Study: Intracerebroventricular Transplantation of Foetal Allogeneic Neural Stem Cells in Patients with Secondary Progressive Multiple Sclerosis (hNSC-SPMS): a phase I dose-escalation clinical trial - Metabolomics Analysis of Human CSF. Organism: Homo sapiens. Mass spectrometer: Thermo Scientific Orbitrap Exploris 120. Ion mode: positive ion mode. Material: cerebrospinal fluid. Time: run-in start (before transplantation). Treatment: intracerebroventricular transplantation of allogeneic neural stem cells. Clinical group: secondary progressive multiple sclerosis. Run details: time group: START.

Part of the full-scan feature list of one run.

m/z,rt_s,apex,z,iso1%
634.876,127,1.2e5,-,-
162.907,127,1.2e5,-,-
255.159,127,1.1e5,-,-
256.962,127,1.0e5,-,-
508.857,127,1.0e5,-,-
338.965,127,9.8e4,-,-
807.636,127,9.7e4,-,-
226.042,127,9.6e4,-,-
183.986,127,9.5e4,-,-
422.882,127,7.9e4,-,-
490.870,127,7.5e4,-,-
201.991,127,7.1e4,-,-
306.894,127,7.0e4,-,-
268.962,127,6.7e4,-,-
542.928,127,6.7e4,-,-
209.946,127,6.5e4,-,-
684.165,127,6.4e4,1,59
808.584,127,5.9e4,-,-
174.029,127,5.9e4,-,-
342.869,127,5.7e4,-,-
614.182,127,5.5e4,-,-
768.589,127,5.1e4,-,-
482.858,127,4.9e4,-,-
168.919,127,4.1e4,-,-
225.043,127,5.4e5,-,-
420.885,127,3.6e5,-,-
82.945,127,2.6e5,-,-
249.058,127,2.2e5,-,-
488.873,127,2.0e5,-,-
265.090,127,1.8e5,-,-
325.199,127,1.6e5,-,-
250.038,127,1.6e5,-,-
814.689,127,1.5e5,1,35
138.995,127,1.4e5,-,-
833.651,127,1.3e5,1,70
608.877,127,1.2e5,-,-
702.864,127,1.2e5,-,-
242.925,127,1.0e5,-,-
425.966,127,9.2e4,-,-
208.040,127,8.4e4,-,-
411.272,127,7.8e4,-,-
265.053,127,7.7e4,-,-
786.602,127,7.7e4,-,-
281.106,127,7.4e4,-,-
624.848,127,7.3e4,-,-
790.623,127,5.6e4,-,-
371.279,127,5.5e4,-,-
410.856,127,4.9e4,-,-
772.622,127,4.0e4,-,-
236.141,128,2.4e5,-,-
540.890,128,1.4e5,-,-
151.123,128,9.2e4,-,-
84.081,128,7.4e4,-,-
770.851,128,5.3e4,-,-
787.668,128,5.2e4,-,-
91.505,128,4.0e4,-,-
375.212,128,6.8e5,1,16
151.112,128,3.8e5,-,-
443.199,128,2.2e5,-,-
447.311,128,2.0e5,-,-
109.065,128,2.0e5,-,-
333.167,128,1.0e5,-,-
199.180,128,6.6e4,-,-
151.075,128,6.5e4,-,-
313.237,128,7.2e5,-,-
409.256,128,6.3e5,1,27
241.074,128,2.7e5,-,-
385.167,128,1.5e5,-,-
511.187,128,1.3e5,-,-
411.189,128,7.0e4,-,-
131.974,128,6.1e4,-,-
343.267,128,4.3e4,-,-
304.300,129,3.2e5,1,21
694.118,129,3.0e5,1,56
209.154,129,2.1e5,-,-
215.164,129,1.3e5,-,-
121.966,129,1.2e5,-,-
258.279,129,9.2e4,-,-
393.298,129,8.0e4,-,-
406.840,129,7.8e4,-,-
321.086,129,4.7e5,-,-
192.138,129,3.2e5,-,-
415.212,129,2.8e5,-,-
145.986,129,1.3e5,-,-
805.265,129,1.0e5,-,-
393.330,129,7.5e4,2,52
197.154,129,7.3e4,-,-
293.172,129,5.5e4,-,-
489.071,129,7.0e5,1,31
688.162,129,4.6e5,1,63
299.183,129,3.4e5,1,14
431.068,129,2.3e5,1,30
180.102,129,2.3e5,-,-
536.166,129,2.0e5,1,35
806.262,129,1.1e5,1,47
90.008,129,8.5e4,-,-
371.316,129,6.8e4,-,-
335.219,129,5.2e4,-,-
165.091,129,4.2e4,-,-
333.204,129,4.1e4,-,-
693.117,129,4.5e5,-,-
645.187,129,2.2e5,1,52
485.113,129,1.9e5,-,-
165.139,129,1.5e5,-,-
211.130,129,1.3e5,-,-
640.231,129,1.1e5,1,41
243.195,129,8.0e4,-,-
263.162,129,7.3e4,-,-
265.177,129,6.3e4,-,-
181.122,129,5.9e4,-,-
487.109,129,5.0e4,-,-
404.301,129,5.0e4,-,-
383.259,129,4.6e4,-,-
377.039,129,4.6e4,-,-
125.096,129,4.2e4,-,-
359.240,129,4.1e4,-,-
225.149,130,7.1e5,-,-
397.333,130,9.9e4,2,54
283.030,130,6.0e4,-,-
407.066,130,4.7e4,-,-
176.107,130,7.3e5,-,-
173.165,130,6.9e5,-,-
311.185,130,6.0e5,-,-
110.522,130,4.5e5,-,-
333.167,130,2.9e5,-,-
407.346,130,1.6e5,2,62
359.029,130,8.0e4,-,-
343.286,130,5.3e4,-,-
327.008,130,4.4e5,-,-
329.005,130,4.3e5,-,-
135.003,130,4.0e5,-,-
406.338,130,1.3e5,-,-
111.522,130,1.0e5,-,-
384.325,130,9.7e4,-,-
183.988,130,5.8e4,-,-
273.242,130,4.1e4,-,-
112.528,130,4.1e4,-,-
89.008,130,3.9e4,-,-
99.014,130,1.1e5,-,-
339.214,130,1.1e5,1,24
449.079,130,1.0e5,-,-
88.509,130,8.8e4,-,-
398.842,130,7.7e4,-,-
209.154,131,4.3e5,-,-
484.116,131,1.3e5,-,-
229.068,131,8.4e4,-,-
119.084,131,4.8e5,-,-
235.130,131,3.7e5,-,-
256.582,131,1.2e5,-,-
295.118,131,7.1e5,-,-
299.149,131,6.6e5,-,-
867.372,131,4.9e5,1,58
165.076,131,3.8e5,-,-
135.080,131,3.7e5,-,-
276.096,131,3.3e5,2,38
446.254,131,2.3e5,-,-
515.136,131,2.1e5,-,-
573.168,131,2.1e5,1,29
494.254,131,2.1e5,-,-
641.156,131,2.0e5,-,-
495.152,131,1.7e5,-,-
483.249,131,1.5e5,-,-
410.260,131,9.1e4,-,-
183.174,131,4.7e4,-,-
357.067,131,6.7e5,1,16
140.082,131,5.6e5,-,-
391.091,131,4.0e5,-,-
408.118,131,3.6e5,-,-
266.139,131,3.1e5,-,-
123.079,131,2.9e5,-,-
374.079,131,2.8e5,-,-
435.055,131,2.2e5,-,-
375.077,131,1.9e5,-,-
151.112,131,1.8e5,-,-
249.206,131,1.5e5,-,-
97.076,131,1.4e5,-,-
299.062,131,1.3e5,-,-
223.009,131,1.2e5,-,-
135.079,131,1.1e5,-,-
481.061,131,1.1e5,-,-
322.078,131,1.1e5,-,-
101.035,131,9.3e4,-,-
115.050,131,9.1e4,-,-
445.011,131,9.1e4,-,-
211.169,131,8.4e4,-,-
98.014,131,7.7e4,-,-
502.280,131,7.1e4,-,-
138.066,131,5.0e4,-,-
271.188,132,6.9e5,-,-
87.092,132,3.1e5,-,-
101.071,132,3.0e5,-,-
339.154,132,2.8e5,-,-
110.071,132,2.7e5,-,-
80.049,132,2.4e5,-,-
128.118,132,2.3e5,-,-
126.103,132,2.0e5,-,-
111.092,132,1.9e5,-,-
499.280,132,1.7e5,-,-
163.098,132,1.7e5,-,-
501.296,132,1.6e5,-,-
